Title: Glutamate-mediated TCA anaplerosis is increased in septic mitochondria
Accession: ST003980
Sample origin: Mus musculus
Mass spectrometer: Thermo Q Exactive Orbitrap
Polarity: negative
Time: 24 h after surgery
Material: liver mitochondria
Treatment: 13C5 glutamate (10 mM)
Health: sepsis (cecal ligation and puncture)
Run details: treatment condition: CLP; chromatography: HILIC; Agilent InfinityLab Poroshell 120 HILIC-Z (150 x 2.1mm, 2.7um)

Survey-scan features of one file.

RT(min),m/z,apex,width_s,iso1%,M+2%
9.00,690.210,2.8e5,8,34,-
9.01,127.015,2.2e6,26,-,-
9.01,330.168,2.4e5,8,-,-
9.01,100.004,2.3e5,113,-,-
9.03,275.089,5.2e5,10,14,-
9.03,297.071,2.2e5,9,-,-
9.05,168.067,2.1e5,224,-,-
9.06,151.063,3.9e6,14,-,-
9.06,277.087,3.5e5,8,-,-
9.07,300.121,2.5e5,9,-,-
9.07,282.959,2.4e5,44,-,-
9.08,261.125,2.8e5,10,20,-
9.09,322.115,2.3e6,8,12,-
9.09,368.095,1.2e6,8,14,-
9.09,220.120,6.7e5,8,12,-
9.09,450.099,2.3e5,7,-,-
9.10,404.119,2.0e5,7,-,-
9.11,259.023,1.3e6,12,-,-
9.12,133.052,3.6e6,4,-,-
9.12,201.026,3.1e6,19,-,-
9.13,217.004,3.9e6,19,-,-
9.15,325.018,2.0e5,36,-,-
9.18,171.007,1.2e6,12,-,-
9.23,249.056,7.3e5,10,-,-
9.23,271.038,3.9e5,8,-,-
9.23,202.029,2.1e5,102,-,-
9.24,151.063,3.7e6,12,-,-
9.24,259.131,6.6e5,8,15,-
9.24,221.094,2.4e5,18,-,-
9.25,217.004,4.1e6,12,-,-
9.25,265.120,2.5e6,16,14,-
9.25,94.030,1.3e6,116,-,-
9.25,421.077,4.5e5,10,15,-
9.25,287.995,2.0e5,73,-,-
9.26,283.029,6.1e5,119,-,-
9.26,203.024,4.7e5,117,22,-
9.26,155.002,3.7e5,150,-,-
9.26,227.105,3.6e5,8,-,-
9.27,127.015,2.1e6,4,-,-
9.27,157.012,4.8e5,29,-,-
9.27,169.012,2.0e5,36,-,-
9.27,241.107,1.9e5,36,-,-
9.28,305.024,1.3e6,34,-,-
9.28,202.027,4.3e5,110,18,-
9.28,347.123,2.7e5,15,-,-
9.29,381.010,2.6e5,33,-,-
9.30,218.007,2.8e5,74,-,-
9.31,136.041,5.8e5,449,-,-
9.31,387.027,5.4e5,28,-,-
9.31,431.253,4.3e5,10,-,-
9.32,119.035,8.2e5,9,-,-
9.33,201.026,3.3e6,12,-,-
9.33,127.002,1.3e6,212,4,-
9.33,169.062,2.8e5,192,-,-
9.33,467.230,2.1e5,9,24,35
9.34,261.030,3.0e5,113,-,-
9.35,300.050,3.7e5,14,-,-
9.36,289.105,6.1e5,8,13,-
9.36,311.087,2.1e5,8,-,-
9.36,345.277,2.1e5,61,-,-
9.37,217.004,4.1e6,18,-,-
9.37,201.026,3.3e6,99,-,-
9.37,300.040,8.3e5,30,9,-
9.37,299.007,6.2e5,76,-,-
9.37,119.025,2.1e5,278,-,-
9.38,279.136,5.8e5,21,-,-
9.42,119.035,8.2e5,4,-,-
9.42,235.110,5.7e5,14,14,-
9.42,278.116,2.6e5,9,-,-
9.46,291.103,2.8e5,8,-,-
9.48,159.103,2.1e6,430,-,-
9.48,75.009,2.0e6,240,-,-
9.49,119.035,1.0e6,20,4,-
9.49,307.081,7.7e5,7,-,-
9.53,329.063,3.2e5,12,-,-
9.54,223.000,3.7e5,62,-,-
9.55,273.147,5.4e5,9,15,-
9.55,230.945,2.9e5,15,-,-
9.55,410.063,2.1e5,13,-,-
9.56,328.059,2.7e6,12,-,-
9.56,272.090,3.2e5,11,-,-
9.56,208.984,2.4e5,18,-,-
9.56,440.053,2.3e5,8,-,-
9.57,214.971,3.3e5,18,-,-
9.58,260.105,8.5e5,13,15,-
9.58,285.038,2.9e5,15,-,-
9.58,362.121,2.4e5,5,-,-
9.58,268.975,2.3e5,14,-,-
9.58,252.998,2.0e5,18,-,-
9.59,151.063,3.9e6,16,-,-
9.59,453.103,7.4e5,14,16,-
9.59,326.964,4.7e5,12,-,-
9.59,378.935,3.1e5,10,-,-
9.60,192.989,4.7e6,18,3,-
9.60,274.992,1.2e6,19,-,-
9.60,296.974,1.1e6,21,-,-
9.60,168.944,4.9e5,17,-,-
9.60,274.980,2.7e5,17,-,-
9.60,290.957,2.0e5,18,-,-
9.60,215.033,1.9e5,12,-,-
9.60,112.990,1.9e5,15,-,-
9.61,244.961,2.7e6,12,3,-
9.61,237.015,2.4e6,19,5,3
9.61,212.934,4.2e5,11,-,-
9.61,222.979,3.7e5,11,-,-
9.61,294.185,2.8e5,16,-,-
9.62,374.194,2.6e5,9,23,-
9.62,188.963,2.2e5,14,-,-
9.63,111.989,2.3e5,15,-,-
9.66,166.018,8.3e5,11,-,-
9.66,319.019,4.5e5,22,-,-
9.68,342.113,5.8e5,120,-,-
9.68,378.978,2.3e5,22,-,-
9.68,399.274,2.3e5,13,26,-
9.72,288.121,7.4e5,10,13,-
9.72,494.137,2.1e5,7,-,-
9.72,310.103,2.1e5,9,-,-
9.73,304.035,2.0e5,8,-,-
9.74,217.004,3.1e6,8,-,-
9.75,394.128,3.0e5,11,26,-
9.79,402.135,3.4e5,122,-,-
9.80,151.063,4.1e6,14,-,-
9.80,217.004,3.2e6,61,-,-
9.80,127.015,2.2e6,20,-,-
9.80,122.025,1.9e6,281,6,-
9.80,156.991,3.1e5,249,-,-
9.82,341.110,4.5e6,129,-,-
9.82,401.131,2.2e6,122,-,-
9.82,483.135,6.9e5,113,-,-
9.85,279.085,9.1e5,14,11,-
9.85,423.113,3.3e5,123,-,-
9.87,311.108,4.2e5,12,20,-
9.91,195.963,2.4e5,15,-,-
9.93,274.150,2.7e5,9,-,-
9.94,355.150,2.2e5,9,-,-
9.95,151.063,4.4e6,5,-,-
9.95,304.131,1.2e6,8,16,-
9.96,273.147,2.2e6,9,-,-
9.96,278.163,4.5e5,9,-,-
9.98,164.003,6.6e5,12,-,-
9.98,133.992,3.0e5,12,-,-
10.01,274.121,1.3e6,16,12,-
10.01,322.046,2.0e5,17,-,-
10.04,143.992,2.4e6,17,2,-
10.04,146.966,2.3e6,8,-,-
10.04,119.947,3.7e5,17,-,-
10.04,236.041,3.4e5,15,-,-
10.04,225.995,2.2e5,15,-,-
10.05,188.018,2.3e6,17,5,-
10.05,326.194,2.7e5,8,-,-
10.05,219.978,2.2e5,15,-,-
10.06,404.106,8.6e5,15,12,-
10.09,130.051,6.4e5,15,-,-
10.10,151.063,3.9e6,7,-,-
10.10,279.136,2.1e5,13,16,-
10.13,119.035,9.1e5,9,-,-
10.14,127.015,2.1e6,38,-,-
10.15,245.115,2.7e6,12,10,-
10.15,267.097,9.4e5,11,10,-
10.19,187.109,3.5e5,144,-,-
10.20,151.063,4.4e6,5,-,-
10.23,143.021,2.3e5,277,-,-
10.24,231.099,2.8e6,11,10,2
10.24,253.081,2.7e6,11,9,-
10.24,306.147,8.7e5,10,-,-
10.24,116.072,6.1e5,11,6,-
10.24,335.085,5.2e5,9,-,-
10.25,213.089,1.5e6,11,9,-
10.26,229.156,3.7e6,51,-,-
10.26,214.182,3.5e6,41,-,-
10.27,151.063,4.6e6,6,-,-
10.27,174.020,2.1e5,291,-,-
10.28,255.049,6.3e5,88,-,-
10.28,106.070,4.5e5,137,-,-
10.30,662.103,6.7e5,8,28,-
10.31,445.158,4.2e5,94,-,-
10.31,540.056,2.1e5,7,-,-
10.32,110.976,9.4e5,16,-,-
10.34,300.194,3.0e5,9,-,-
10.36,87.009,7.3e5,285,-,-
10.36,286.178,3.8e5,25,-,-
10.36,300.103,2.2e5,8,-,-
10.38,151.063,4.2e6,8,-,-
10.38,173.045,1.7e6,143,-,-
10.39,293.152,2.8e6,19,-,-
10.39,263.072,1.7e6,12,9,4
10.39,233.066,4.2e5,128,-,-
10.39,150.056,3.3e5,292,-,-
10.40,115.040,9.4e5,33,6,-
10.40,330.168,4.1e5,11,16,-
10.41,316.152,3.1e5,10,14,-
10.44,420.175,2.0e5,11,-,-
10.45,393.156,8.3e5,10,17,-
10.45,375.155,2.4e5,19,23,-
10.46,357.179,1.4e6,8,16,-
10.46,294.155,4.7e5,18,-,-
10.46,417.201,4.3e5,10,25,-
10.47,395.153,2.6e5,10,-,-
10.49,442.269,7.5e5,11,-,-
10.49,502.290,4.0e5,11,27,-
10.49,478.246,2.7e5,12,25,38
10.50,201.089,7.5e5,8,8,-
10.50,277.093,2.4e5,68,-,-
10.51,295.094,1.4e6,13,14,-
10.52,277.124,8.4e5,9,12,-
10.53,331.142,3.2e5,14,19,-
10.54,151.063,4.2e6,18,-,-
10.54,119.035,8.2e5,23,-,-
10.56,343.131,7.3e5,15,-,-
10.60,214.182,4.2e6,25,-,-
10.61,227.054,2.5e5,42,-,-
10.62,290.116,5.9e5,15,16,-
10.62,296.185,3.1e5,44,-,-
10.64,229.070,2.5e6,37,-,-
10.64,126.905,1.2e6,25,-,-
10.64,311.108,4.9e5,15,18,-
10.66,334.178,2.7e5,26,-,-
10.71,117.056,1.2e6,39,-,-
10.71,314.210,6.3e5,10,-,-
10.71,327.118,2.8e5,14,17,-
10.75,201.125,2.5e5,14,-,-
10.76,151.063,3.8e6,11,-,-
10.76,229.070,3.4e6,5,8,2
10.76,267.047,1.1e6,48,-,-
10.76,311.073,2.8e5,44,-,-
10.76,163.004,2.3e5,15,-,-
10.77,349.050,4.1e5,69,-,-
10.77,126.031,2.6e5,397,-,-
10.80,141.015,2.0e5,21,-,-
10.83,277.087,2.1e6,14,10,4
10.83,282.104,9.9e5,14,5,5
10.86,223.021,2.3e6,271,7,-
10.87,238.040,2.3e5,11,-,-
10.90,127.015,1.9e6,168,-,-
10.90,178.051,2.1e5,279,-,-
10.92,375.155,4.6e5,14,-,-
10.92,263.013,2.8e5,200,-,-
10.93,119.035,5.5e5,4,-,-
10.93,345.016,2.2e5,99,-,-
10.94,323.029,4.7e6,11,10,2
10.94,563.127,4.8e5,6,16,9
10.94,345.011,2.7e5,11,-,-
10.95,151.063,3.1e6,9,-,-
10.95,142.021,1.1e6,278,-,-
10.98,119.035,6.2e5,4,-,-
10.99,344.184,2.1e5,9,-,-
11.00,300.194,3.0e5,21,17,-
11.00,330.204,2.6e5,21,-,-
11.04,309.110,3.0e6,14,16,-
11.04,331.092,2.9e5,14,-,-
11.05,314.127,3.9e5,15,-,-
11.06,119.035,5.6e5,3,-,-
11.06,391.113,2.3e5,14,19,-
11.07,229.070,1.9e6,45,9,2
11.08,183.028,3.8e5,85,-,-
11.11,151.063,2.7e6,9,-,-
11.14,311.160,1.5e6,21,15,-
11.14,185.166,4.3e5,19,-,-
11.15,299.069,4.0e5,13,-,-
11.15,327.118,3.9e5,14,16,-
11.15,243.086,2.0e5,21,-,-
11.16,201.125,4.3e5,13,-,-
11.16,393.163,2.9e5,19,-,-
11.16,267.097,2.0e5,12,-,-
11.17,355.186,3.1e5,16,-,-
11.18,117.056,2.2e6,32,5,-
11.18,104.044,1.7e6,66,-,-
11.19,230.177,5.2e5,79,-,-
11.19,199.059,4.3e5,44,-,-
11.20,263.072,8.0e5,11,10,-
11.20,285.054,5.7e5,11,12,-
11.20,122.061,2.6e5,271,-,-
11.24,130.088,2.9e5,22,-,-
11.26,264.148,1.3e6,14,-,-
11.26,281.113,4.2e5,13,-,-
11.27,126.905,3.9e6,5,-,-
11.27,337.045,4.0e5,8,12,-
11.27,270.168,3.0e5,12,-,-
11.28,362.052,5.8e5,9,12,-
11.29,304.131,2.7e5,15,19,-
11.33,261.129,2.5e6,21,12,5
11.36,360.142,1.9e5,10,-,-
11.39,260.024,6.0e5,8,-,-
11.40,260.072,2.0e5,12,-,-
11.41,219.045,3.6e5,12,-,-
11.46,234.135,3.7e5,94,-,-
11.47,151.063,1.8e6,2,-,-
11.48,295.094,1.0e6,8,13,-
11.48,277.084,3.4e5,9,16,-
11.48,317.076,2.9e5,10,16,-
11.49,309.110,2.2e6,12,14,-
11.49,331.092,4.2e5,12,13,-
11.51,296.185,4.4e5,78,17,-
11.54,201.026,1.2e6,6,-,-
11.54,119.035,5.6e5,11,-,-
11.55,126.905,3.6e6,10,-,-
11.55,110.976,1.2e6,147,-,-
11.61,215.185,8.7e5,96,5,-
11.66,201.026,1.2e6,117,-,-
11.67,73.030,5.1e5,199,-,-
11.67,341.134,3.6e5,14,-,-
11.68,264.148,2.6e6,11,7,-
11.68,281.113,8.5e5,13,13,-
11.68,370.199,2.6e5,10,17,-
11.68,215.141,2.6e5,13,-,-
11.69,363.116,2.3e5,14,-,-
11.70,99.009,1.5e6,14,-,-
11.70,131.035,9.0e5,15,6,-
11.71,260.134,1.3e6,13,4,-
11.71,213.039,1.0e6,12,8,-
11.75,126.905,4.1e6,9,-,-
11.75,286.130,2.3e5,13,-,-
11.76,119.035,4.5e5,5,-,-
11.79,94.030,1.2e6,167,-,-
11.79,162.020,5.7e5,408,9,-
11.80,126.905,3.6e6,4,-,-
11.80,115.921,2.6e6,22,-,-
11.81,151.063,1.2e6,6,-,-
11.81,273.110,6.0e5,12,12,7
11.81,134.025,2.3e5,289,-,-
11.83,116.929,2.7e6,28,-,-
11.85,212.076,3.9e6,69,-,-
11.85,117.056,2.5e6,54,6,-
11.85,113.025,2.4e5,292,-,-
11.90,119.035,3.4e5,3,-,-
11.91,199.059,4.7e5,47,-,-
11.93,151.063,9.9e5,5,-,-
11.95,200.166,3.0e5,123,14,-
11.97,119.035,4.2e5,5,-,-
11.98,121.030,1.8e6,203,-,-
11.98,151.063,8.6e5,2,-,-
11.98,137.025,2.8e5,262,-,-
11.99,101.025,1.9e6,280,-,-
12.08,119.035,4.2e5,6,-,-
12.09,96.976,3.8e5,134,-,-
12.12,218.104,1.2e6,10,10,-
12.14,115.921,3.4e6,6,-,-
12.16,116.929,3.3e6,8,-,-
12.18,116.929,3.3e6,2,-,-
12.18,129.056,1.3e6,14,5,-
12.18,211.059,2.0e5,10,-,-
12.21,352.159,3.1e5,37,16,-
12.22,214.182,4.2e6,4,-,-
12.22,115.921,3.9e6,5,-,-
12.23,114.934,2.2e5,31,-,-
12.24,116.929,3.7e6,2,-,-
12.25,126.905,1.3e6,21,-,-
12.25,119.035,3.8e5,5,-,-
12.26,115.921,4.4e6,5,-,-
12.26,218.140,1.3e6,204,-,-
12.26,151.063,6.9e5,6,-,-
12.32,428.060,9.4e5,10,13,-
12.32,693.119,4.3e5,7,26,-
12.32,715.101,2.5e5,7,25,-
12.32,510.064,2.1e5,11,-,-
12.34,116.921,5.4e5,33,-,-
12.34,119.035,4.3e5,5,-,-
12.34,360.072,2.8e5,8,-,-
12.35,117.929,4.9e5,28,-,-
12.35,300.194,3.2e5,14,-,-
12.38,132.924,2.4e5,32,-,-
12.39,115.921,4.6e6,7,-,-
12.39,116.929,4.2e6,4,-,-
12.39,214.182,3.8e6,4,-,-
12.39,130.944,1.1e6,31,-,-
12.39,99.926,1.1e6,29,-,-
12.39,100.934,1.1e6,33,-,-
12.39,99.045,4.1e5,39,-,-
12.39,113.926,2.5e5,34,-,-
12.43,214.182,3.7e6,23,-,-
12.43,119.035,3.9e5,4,-,-
12.43,286.178,2.1e5,13,-,-
12.44,115.921,4.6e6,2,-,-
12.48,212.076,4.7e6,35,-,-
12.48,115.921,3.8e6,5,-,-
12.48,121.030,1.9e6,7,-,-
12.48,98.949,3.4e5,6,-,-
12.48,463.185,2.4e5,11,25,-
12.49,119.035,3.4e5,4,-,-
12.49,98.972,3.3e5,98,-,-
12.54,119.035,3.6e5,7,-,-
12.65,119.035,3.5e5,4,-,-
12.65,87.047,2.8e5,9,-,-
12.66,233.061,4.1e5,11,8,-
12.72,151.063,5.0e5,2,-,-
12.73,245.115,9.6e5,9,11,-
12.73,259.131,6.1e5,10,14,-
12.73,267.097,6.0e5,9,12,-
12.73,280.160,5.8e5,34,-,-
12.73,181.010,5.0e5,130,-,-
12.73,119.035,3.4e5,5,-,-
12.73,130.088,2.9e5,12,-,-
12.73,255.090,2.5e5,7,16,-
12.74,227.104,3.7e5,9,11,-
12.76,415.221,2.3e5,9,21,-
12.77,158.119,7.7e5,209,-,-
12.77,114.093,5.7e5,69,-,-
12.77,119.035,3.3e5,6,-,-
12.92,203.050,2.6e5,10,-,-
12.94,138.056,1.4e6,9,7,-
